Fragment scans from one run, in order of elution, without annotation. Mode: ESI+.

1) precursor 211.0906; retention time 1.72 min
Product m/z,int
72.081,396
80.056,332
109.069,506
114.091,316
120.043,348
121.092,427
141.051,490
142.057,585
153.068,443
154.071,506
166.052,396
167.065,490
168.068,6724
169.072,918
177.020,506
181.073,665
183.086,2325
184.098,712
196.066,3450
197.069,2405
198.064,427
211.087,10000

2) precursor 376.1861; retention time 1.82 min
Product m/z,int
84.052,685
86.099,724
88.035,552
125.071,1466
130.055,609
132.098,724
136.076,1829
139.044,667
153.104,1829
156.087,705
164.090,591
166.080,724
174.991,552
181.099,1753
182.076,1219
183.073,667
183.141,1047
184.103,571
195.115,1124
199.108,933
205.089,591
211.142,914
215.122,609
217.093,895
220.152,648
229.155,9331
230.160,876
233.132,629
239.138,3828
263.103,1238
264.116,591
294.188,1143
295.180,1600
312.191,10000
313.184,1353
358.175,914

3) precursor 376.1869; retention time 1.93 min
Product m/z,int
52.944,881
84.045,639
86.098,1652
88.041,771
107.049,683
116.075,617
120.046,771
124.078,771
125.080,1564
136.077,1212
148.070,793
153.101,3062
154.063,705
155.082,1366
181.099,2489
183.070,1146
200.071,1256
206.049,727
213.097,837
217.102,2158
229.155,6719
231.067,639
233.123,4207
240.140,969
248.164,639
261.133,1476
266.143,1168
267.136,903
272.080,661
277.160,639
294.185,2158
312.190,10000
313.182,1344
323.128,771
343.140,639
359.175,639

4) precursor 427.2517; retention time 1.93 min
Product m/z,int
70.072,1236
86.098,687
102.057,663
152.108,618
155.117,1144
158.141,892
167.142,984
169.122,961
174.099,618
177.029,732
180.087,641
183.147,3706
185.102,687
193.128,663
195.113,732
197.128,1602
199.103,1442
211.146,2952
212.129,732
215.146,641
217.120,10000
227.105,801
242.175,641
244.149,687
245.114,1259
279.138,847
284.158,709
296.152,618
297.074,778
303.158,1030
314.172,7275
316.180,1578
331.133,687
362.171,641
363.167,663
425.298,641

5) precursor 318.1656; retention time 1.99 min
Product m/z,int
70.069,860
84.083,701
86.096,542
98.059,714
102.098,450
115.084,450
120.082,1256
121.085,582
125.074,542
130.068,1323
132.084,609
135.097,436
142.059,436
147.114,1270
153.102,1389
159.077,754
161.091,555
173.128,1904
174.132,476
175.109,490
176.095,476
181.098,2024
203.110,503
217.134,1469
226.150,1138
227.117,4709
228.127,542
243.109,490
244.167,2632
245.140,912
255.117,2249
256.122,648
260.061,582
283.133,582
300.171,10000
301.164,2103

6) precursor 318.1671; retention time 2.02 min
Product m/z,int
70.065,885
84.081,910
102.090,359
120.081,451
121.083,434
125.071,1353
130.076,468
132.091,351
147.113,943
151.087,559
153.105,2896
154.109,726
164.087,384
181.098,1344
182.095,401
183.071,359
186.094,409
198.125,367
201.116,334
203.121,968
209.115,384
217.140,1335
227.119,4148
228.119,826
244.169,1979
245.132,376
254.124,468
255.113,1411
256.122,376
272.174,376
282.159,768
283.142,509
299.749,367
300.170,10000
301.178,1653
310.156,392

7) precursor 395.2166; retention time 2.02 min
Product m/z,int
86.096,1732
110.072,7207
114.058,633
152.052,596
154.052,689
155.093,7056
176.077,801
181.095,1155
183.145,596
205.107,764
207.122,856
209.091,969
211.142,1192
217.116,4133
236.123,670
238.131,764
245.120,1248
249.097,4470
266.125,10000
267.120,1378
268.130,950
276.174,856
284.165,782
285.047,689
288.209,652
296.151,1248
300.148,764
307.189,782
318.166,875
322.169,2235
328.134,3184
334.194,1396
339.199,1155
345.161,1453
346.157,875
363.163,1229

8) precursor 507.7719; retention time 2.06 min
Product m/z,int
70.066,1019
84.047,877
110.073,3042
155.092,3196
180.112,1825
181.097,2065
191.083,1952
195.111,1613
207.100,1047
209.093,834
215.141,990
217.119,10000
218.121,1259
227.126,1075
235.116,3408
237.110,1754
246.120,905
264.118,848
266.125,4087
272.142,1542
301.173,1132
302.166,848
314.170,6406
315.173,2178
318.160,933
320.164,990
328.182,2079
328.667,1075
345.166,2489
346.148,2502
347.156,1415
363.180,3550
446.211,933
474.211,5391
476.246,1372
491.223,1400

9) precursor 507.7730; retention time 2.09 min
Product m/z,int
70.068,1479
110.072,2671
155.095,3313
159.088,1260
180.114,876
181.099,859
191.080,2444
195.111,911
199.106,842
207.121,778
208.109,1608
217.118,10000
218.123,1213
226.118,963
235.120,1022
237.119,1625
246.124,1410
263.135,923
266.126,3662
296.159,923
300.144,1108
314.171,7656
315.176,946
318.156,754
328.166,708
337.194,1010
345.167,2798
346.152,2415
347.152,784
363.175,4041
364.179,818
446.219,749
473.224,1486
474.210,2891
475.212,737
491.237,1091

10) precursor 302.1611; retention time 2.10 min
Product m/z,int
70.067,10000
94.068,1127
98.064,2073
110.070,1237
114.112,909
126.051,1091
130.052,1273
136.077,5601
137.067,1055
143.125,1418
147.085,909
152.052,1127
155.078,982
157.132,1273
159.112,1127
165.101,982
169.133,7490
170.135,1345
181.101,1490
183.070,1455
188.103,1309
190.119,836
197.127,6328
198.126,3164
223.133,873
227.101,2073
230.109,1127
233.129,5420
236.152,1164
244.130,3237
261.123,1818
265.050,1091
280.108,1164
283.156,873
285.079,1164
297.129,1309

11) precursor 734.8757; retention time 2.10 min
Product m/z,int
110.070,1191
127.089,1108
133.067,803
208.177,803
213.127,1578
215.140,10000
217.117,3850
226.113,1689
228.121,969
235.130,997
237.097,859
244.132,1302
245.124,859
246.112,803
261.255,859
266.117,859
272.143,1329
276.121,1385
314.172,7896
315.178,2189
315.693,1080
327.189,942
328.679,803
338.124,997
342.194,1246
351.180,1357
360.190,1329
385.711,969
390.697,997
399.706,969
433.261,886
477.202,1246
603.310,1246
604.317,942
656.330,886
701.375,1523

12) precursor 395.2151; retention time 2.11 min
Product m/z,int
83.066,1131
84.039,1307
86.096,1414
101.074,919
110.077,1060
120.082,919
121.072,1131
127.085,1096
129.098,1025
136.077,954
143.110,848
155.089,2898
156.086,954
181.089,883
183.041,883
187.108,954
208.113,1272
211.144,1237
215.116,883
217.123,1131
229.154,1131
236.123,1272
244.140,848
245.114,2651
249.098,3923
266.122,10000
267.122,1766
277.086,1131
301.142,954
309.226,1166
313.251,1060
321.142,989
324.164,954
329.152,1272
345.162,1449
352.113,848

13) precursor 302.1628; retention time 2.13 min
Product m/z,int
70.066,8472
72.086,1180
84.047,3333
91.051,764
95.059,695
98.066,671
102.056,1436
108.053,787
112.112,926
116.072,741
121.068,856
130.053,1505
136.078,6665
137.075,1459
147.078,3542
156.047,764
164.070,833
167.103,1019
167.947,856
169.136,7153
170.134,1111
186.141,718
195.130,833
197.127,10000
198.132,1180
215.113,1736
224.124,695
227.105,4236
233.129,8169
234.132,2964
235.105,833
236.137,1042
244.127,5879
259.146,764
261.123,1666
279.148,741

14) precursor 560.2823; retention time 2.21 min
Product m/z,int
70.066,1241
86.094,1168
126.049,779
141.104,2457
144.087,1046
148.055,779
159.096,1582
169.100,2335
172.094,779
199.105,1509
201.116,1265
203.104,974
211.149,1533
213.157,803
215.141,827
217.119,10000
223.123,925
231.104,1436
237.123,1362
242.066,803
244.124,2019
245.114,5938
246.115,1460
255.079,876
263.130,2019
264.135,803
274.133,925
286.167,974
288.111,900
291.040,925
308.195,803
316.162,1752
392.181,997
409.101,827
446.132,827
485.243,851

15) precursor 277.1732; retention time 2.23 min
Product m/z,int
70.067,9575
71.065,823
72.084,630
84.042,1182
86.098,3059
87.099,874
98.062,1632
104.063,488
109.083,437
112.038,643
115.086,1016
126.063,514
127.090,450
130.052,3818
137.074,2764
147.078,3213
151.122,694
153.142,437
164.128,450
165.139,694
169.132,6685
180.104,463
182.990,540
183.149,10000
194.128,836
197.125,1131
198.125,694
199.111,951
203.118,463
208.150,450
211.145,7173
212.145,887
227.106,2520
244.129,2712
245.120,681
264.206,1915

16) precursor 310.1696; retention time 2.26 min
Product m/z,int
70.068,2410
71.072,540
84.076,2365
99.091,766
104.054,1959
117.066,496
120.082,4753
121.086,586
124.078,563
128.050,496
129.098,856
130.089,2725
138.062,518
147.114,3198
153.104,1081
154.087,653
163.084,630
164.103,608
165.142,653
176.097,721
181.091,1554
182.137,608
199.118,789
209.111,608
212.085,833
217.136,6128
225.060,766
226.153,1036
244.166,10000
245.157,878
246.179,518
255.120,789
282.153,766
300.170,1149
301.186,676
302.116,676

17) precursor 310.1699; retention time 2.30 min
Product m/z,int
70.067,2644
84.083,961
91.053,277
99.091,228
103.051,223
104.052,1200
115.081,391
120.082,3833
121.089,277
124.113,217
125.075,559
129.103,896
130.085,1987
131.091,364
147.114,2959
153.104,217
181.103,299
183.154,299
199.123,261
201.109,315
203.113,288
209.128,559
217.133,4795
218.135,576
226.157,1058
227.142,814
229.128,277
244.165,10000
245.159,1026
246.169,309
263.147,223
300.170,1216

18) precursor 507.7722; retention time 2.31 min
Product m/z,int
70.067,2125
104.057,1247
110.074,1525
129.105,2448
147.111,3142
159.087,2563
169.060,1385
181.098,1848
183.149,1178
191.082,1525
199.109,2217
200.072,1802
208.110,1293
209.091,1917
213.122,1525
215.132,1247
217.122,10000
229.156,4087
235.129,1870
236.113,1132
244.164,5957
246.122,1478
266.123,5938
276.113,1201
314.173,5610
328.153,2725
328.690,1362
345.176,1571
346.148,2471
351.208,2471
363.178,2147
376.178,2125
448.255,1478
473.226,1178
474.219,3765
491.242,1247

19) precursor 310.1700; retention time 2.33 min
Product m/z,int
70.067,2969
71.068,226
84.082,1698
104.055,1498
116.071,355
120.081,2854
121.082,607
125.077,355
129.103,756
130.087,2382
131.090,323
147.114,3369
153.104,671
164.022,239
176.106,239
181.098,787
185.091,226
206.104,265
209.131,969
217.134,4241
218.135,794
226.157,1304
227.149,626
228.117,381
242.156,232
243.109,284
244.166,10000
245.169,2401
246.171,426
251.084,226
252.136,297
256.109,291
273.122,265
300.174,1085
301.166,226
302.171,232

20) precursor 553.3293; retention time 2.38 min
Product m/z,int
70.069,779
147.076,1212
167.082,632
169.136,424
183.152,4053
184.102,381
195.078,788
197.131,571
199.185,459
211.144,3030
212.106,2372
213.101,580
227.106,528
227.178,580
228.124,485
229.154,8208
230.116,5903
231.115,1022
239.138,649
244.128,10000
245.125,1316
264.131,615
267.137,866
283.150,398
307.168,589
309.148,1697
325.192,1445
326.179,1177
329.179,398
343.194,1091
344.190,476
370.884,442
423.224,571
440.250,2822
441.252,442
553.330,1030

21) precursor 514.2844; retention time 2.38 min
Product m/z,int
70.069,468
72.074,402
102.057,602
155.083,844
159.083,857
169.132,536
173.117,415
183.151,576
187.078,509
197.129,897
198.130,482
199.181,723
209.015,536
211.142,709
212.141,402
213.121,629
215.131,589
229.155,10000
230.160,1553
240.146,415
241.119,817
243.147,442
256.142,817
284.127,2437
285.138,656
302.137,468
328.228,402
337.677,522
369.183,482
379.688,455
383.203,455
393.158,468
396.679,428
415.217,2810
440.214,562
512.224,455

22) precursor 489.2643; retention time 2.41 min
Product m/z,int
70.066,3489
72.087,631
86.099,665
116.078,1146
120.086,1428
126.058,1345
136.076,4004
141.074,764
153.139,714
183.152,3472
184.151,681
211.144,7109
212.149,864
213.154,880
217.138,2209
227.111,1013
229.155,1428
230.169,997
233.130,10000
234.137,1378
235.142,781
244.130,1777
245.127,3821
252.166,665
261.125,4219
262.107,1495
263.144,1860
264.132,748
279.137,5649
280.133,964
341.189,2177
346.148,681
358.203,864
374.212,1395
376.183,1096
377.188,880

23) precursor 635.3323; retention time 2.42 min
Product m/z,int
70.068,748
116.075,322
120.080,257
141.111,595
155.084,289
170.135,265
187.073,257
191.079,265
195.110,474
211.142,386
213.109,273
217.123,2959
229.152,812
245.129,868
259.082,378
260.997,265
261.123,354
268.165,386
270.064,257
274.144,426
296.161,313
302.149,386
304.213,394
314.174,10000
315.176,1101
316.174,394
327.212,289
341.185,515
342.180,265
360.187,474
377.189,265
391.235,619
419.231,715
427.252,386
569.383,313
619.333,386

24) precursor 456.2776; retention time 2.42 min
Product m/z,int
70.068,1271
98.066,1610
128.107,1229
129.072,1144
147.118,1440
154.087,1102
167.114,1229
169.136,2754
170.101,1356
181.094,1907
183.110,1694
187.108,1271
195.145,1102
197.123,2119
198.128,3179
203.104,1356
211.145,1949
214.095,1144
217.146,1229
226.123,2585
228.111,1102
229.155,2925
242.149,1187
245.126,4067
246.127,1271
247.115,1567
263.141,8516
274.165,1144
281.015,1271
282.110,1229
311.246,1187
344.162,1144
357.220,2416
358.208,1483
360.197,10000
410.276,1144

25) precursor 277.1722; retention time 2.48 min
Product m/z,int
70.065,3967
86.098,4951
87.055,1418
114.092,865
115.088,1274
121.078,1587
122.062,1562
125.070,2356
128.100,961
133.060,817
139.085,769
141.111,865
152.082,1370
153.064,889
167.083,10000
168.084,1707
169.055,841
175.058,1130
183.150,5073
184.117,1538
185.116,914
193.129,961
195.078,3149
196.068,2932
210.159,1250
211.143,2739
212.105,9136
220.146,1322
229.154,1034
239.139,3533
262.151,2908
263.139,1851
264.137,1178
266.150,1635
267.139,1010
275.033,1827

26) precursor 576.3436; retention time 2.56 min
Product m/z,int
70.061,937
110.068,2834
153.100,913
176.106,843
178.133,2037
181.096,1077
183.147,6113
185.164,726
187.112,1194
197.126,960
200.144,703
206.131,1405
211.143,8198
212.149,2272
215.094,1451
217.141,1593
223.155,10000
224.156,1499
227.092,937
229.155,3350
235.125,726
245.125,1288
251.152,5361
252.075,703
252.147,1007
253.108,750
256.129,703
264.168,703
274.176,1218
311.145,726
313.150,703
326.208,2927
327.217,1241
328.135,797
329.071,726
377.208,726

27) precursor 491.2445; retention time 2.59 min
Product m/z,int
70.064,2367
84.085,933
107.048,1133
116.079,933
120.080,3899
145.091,1133
173.107,1000
199.108,2267
201.107,2200
210.116,1133
211.138,2566
215.084,1133
217.125,1967
227.103,5669
228.111,967
229.119,2234
230.137,1067
233.131,3167
234.130,2400
235.139,1133
245.129,10000
246.129,1866
261.132,1067
262.141,933
263.142,2566
264.136,1133
279.128,1967
307.143,1000
326.196,1100
328.158,967
344.187,3999
360.152,1733
376.175,1899
388.921,1333
413.185,967
422.186,1133

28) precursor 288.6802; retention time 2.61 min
Product m/z,int
70.067,1166
82.058,492
84.079,583
86.102,492
93.038,601
95.065,1293
110.071,10000
111.056,692
116.071,1511
121.036,510
123.071,510
144.086,437
149.108,528
154.070,492
155.093,1329
159.071,510
162.100,455
165.027,528
166.060,528
178.136,6924
179.129,547
181.105,674
183.144,510
190.027,474
194.121,401
202.115,911
206.130,547
208.038,565
211.092,801
217.155,437
223.154,5791
224.160,838
233.113,783
234.121,783
237.132,601
251.147,1184

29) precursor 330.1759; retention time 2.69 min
Product m/z,int
70.069,2888
71.073,737
72.084,1195
102.054,1056
116.069,637
120.082,3247
121.084,1913
132.080,618
136.076,618
137.071,817
141.105,4741
151.087,697
152.093,3347
155.120,697
167.082,677
168.046,637
169.100,9263
170.102,1116
173.117,956
183.113,797
185.169,1274
191.034,1155
199.108,2668
217.133,10000
218.133,1255
225.123,1334
227.109,3884
229.117,2112
235.995,697
245.130,4302
246.131,1235
252.125,618
270.158,4302
298.152,7490
299.155,1195
316.159,1415

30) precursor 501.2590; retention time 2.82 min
Product m/z,int
120.081,1116
127.088,671
133.065,485
136.074,1776
155.082,3928
172.111,569
183.150,3591
204.138,744
211.141,536
213.088,3208
214.094,693
217.133,1787
229.128,457
230.114,10000
231.116,1652
233.129,2334
240.171,1088
245.128,1539
252.135,2175
261.124,2480
268.167,485
269.164,485
301.192,1144
302.160,631
318.139,643
329.189,1290
337.224,3523
338.227,998
365.219,1060
366.218,558
387.196,631
399.204,953
408.190,699
415.201,603
477.266,496
484.291,739

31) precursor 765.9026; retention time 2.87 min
Product m/z,int
120.081,659
121.093,682
127.092,1250
136.072,1250
154.103,614
155.081,3545
183.150,2705
195.112,773
213.121,1091
217.106,659
227.082,728
229.156,10000
230.148,1818
231.160,614
233.130,773
244.157,682
248.163,773
252.134,1477
274.173,614
302.164,1182
319.145,614
327.189,704
337.222,909
338.215,614
343.246,637
362.195,864
365.226,1340
366.222,818
382.164,637
409.192,1273
449.693,614
482.187,614
505.243,682
530.293,2386
531.299,1023
594.312,1023

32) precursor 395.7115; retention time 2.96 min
Product m/z,int
70.065,1699
86.096,906
116.070,1020
120.081,2181
126.059,1360
127.084,1870
130.062,1105
131.060,935
134.098,1304
136.077,10000
151.134,935
155.079,3115
183.106,935
188.111,906
203.076,1274
216.104,1757
217.133,5610
218.133,1133
229.149,3938
230.150,935
233.128,6348
238.124,1304
245.128,6118
246.128,1105
261.126,3711
262.120,1218
272.173,963
273.124,1077
284.143,1360
302.153,1671
303.146,935
343.210,1048
371.212,1587
383.222,1161
387.213,1360
390.190,1161

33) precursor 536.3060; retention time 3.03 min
Product m/z,int
70.066,581
84.080,843
86.096,785
116.074,814
167.113,698
181.054,668
183.138,640
184.146,727
185.108,640
195.114,814
198.065,640
217.137,1279
229.154,7617
230.155,959
233.144,901
234.041,988
259.136,1017
261.172,668
266.119,610
275.084,901
308.183,668
309.169,581
314.165,610
326.208,10000
327.211,785
339.137,698
348.200,1395
354.220,727
388.293,756
390.280,698
392.146,756
419.663,1133
480.229,640
489.732,1366
518.277,581
534.127,610

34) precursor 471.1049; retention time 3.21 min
Product m/z,int
110.077,801
118.067,871
154.055,1080
197.072,1011
198.057,1115
211.139,871
217.108,836
222.115,836
229.157,523
234.099,1219
235.114,941
244.127,592
246.068,1464
247.045,10000
248.048,2822
252.145,767
254.153,767
266.046,836
276.036,975
289.139,732
296.107,975
297.029,662
322.201,801
326.243,1115
341.217,662
344.096,1150
349.164,871
350.105,836
357.226,906
364.661,1185
371.055,1150
389.701,1255
409.139,941

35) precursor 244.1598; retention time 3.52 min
Product m/z,int
103.051,1381
118.068,1547
121.107,2099
146.056,5249
147.069,1492
158.056,1049
159.069,10000
160.070,1989
161.088,1160
162.057,1658
168.079,2984
170.055,1989
172.079,4529
173.079,2430
174.067,2321
175.064,7731
176.071,3479
177.037,1215
180.172,1436
184.072,7512
185.084,4918
186.082,1381
187.099,1271
188.077,1658
198.098,1381
200.072,1603
216.114,1326
234.031,1326
242.156,4973

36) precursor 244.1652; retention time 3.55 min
Product m/z,int
102.966,385
130.073,594
139.089,332
146.076,420
158.066,525
159.068,4685
160.078,699
162.052,682
172.074,542
173.082,1259
175.063,1836
184.079,2866
185.083,454
186.096,734
197.099,454
200.072,472
202.078,874
213.098,385
242.155,857
244.168,10000

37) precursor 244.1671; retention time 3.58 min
Product m/z,int
100.076,419
105.072,303
117.058,535
130.062,462
132.047,347
137.134,376
145.060,289
146.061,2009
147.063,853
158.061,347
159.069,7617
160.067,881
162.052,419
168.087,434
172.076,1748
173.085,1069
174.043,679
175.060,535
176.071,766
177.071,564
184.077,983
185.082,2500
186.054,592
188.064,621
198.084,462
202.092,275
213.079,390
242.151,1547
244.169,10000

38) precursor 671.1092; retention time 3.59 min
Product m/z,int
110.097,529
183.092,479
187.064,630
235.095,605
243.058,881
246.001,4685
247.992,504
255.160,529
268.108,1058
269.075,706
283.971,605
303.057,706
337.249,932
347.052,10000
348.054,2620
348.176,781
349.047,605
383.210,806
471.967,605
505.543,1083

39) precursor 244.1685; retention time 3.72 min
Product m/z,int
98.059,174
104.049,238
116.054,213
130.062,219
132.069,148
146.061,348
147.063,161
158.064,277
159.069,3337
160.073,709
162.060,174
168.079,387
171.094,187
172.074,1141
173.080,348
174.081,161
175.062,831
176.070,187
177.042,168
184.077,1057
185.084,908
186.084,432
187.055,129
188.067,779
190.136,129
191.087,238
197.098,213
199.098,251
200.108,193
202.102,168
213.060,174
226.103,122
227.264,135
242.160,748
244.170,10000

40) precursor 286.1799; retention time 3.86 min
Product m/z,int
120.077,756
130.062,814
131.067,1279
144.049,698
146.060,1744
147.063,756
156.079,785
158.058,2094
159.069,3662
160.078,901
162.057,1511
163.059,1628
168.079,727
172.077,3401
173.079,756
175.065,1192
176.064,1163
183.077,1656
184.075,7617
185.086,1570
186.092,959
187.055,698
188.071,785
191.034,668
196.071,930
198.091,7153
199.093,756
200.072,1483
212.107,872
222.105,814
226.132,1454
238.105,959
239.080,930
240.141,1133
270.186,1715
286.178,10000

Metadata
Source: Pseudomonas aeruginosa
MS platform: microTOF LC
Study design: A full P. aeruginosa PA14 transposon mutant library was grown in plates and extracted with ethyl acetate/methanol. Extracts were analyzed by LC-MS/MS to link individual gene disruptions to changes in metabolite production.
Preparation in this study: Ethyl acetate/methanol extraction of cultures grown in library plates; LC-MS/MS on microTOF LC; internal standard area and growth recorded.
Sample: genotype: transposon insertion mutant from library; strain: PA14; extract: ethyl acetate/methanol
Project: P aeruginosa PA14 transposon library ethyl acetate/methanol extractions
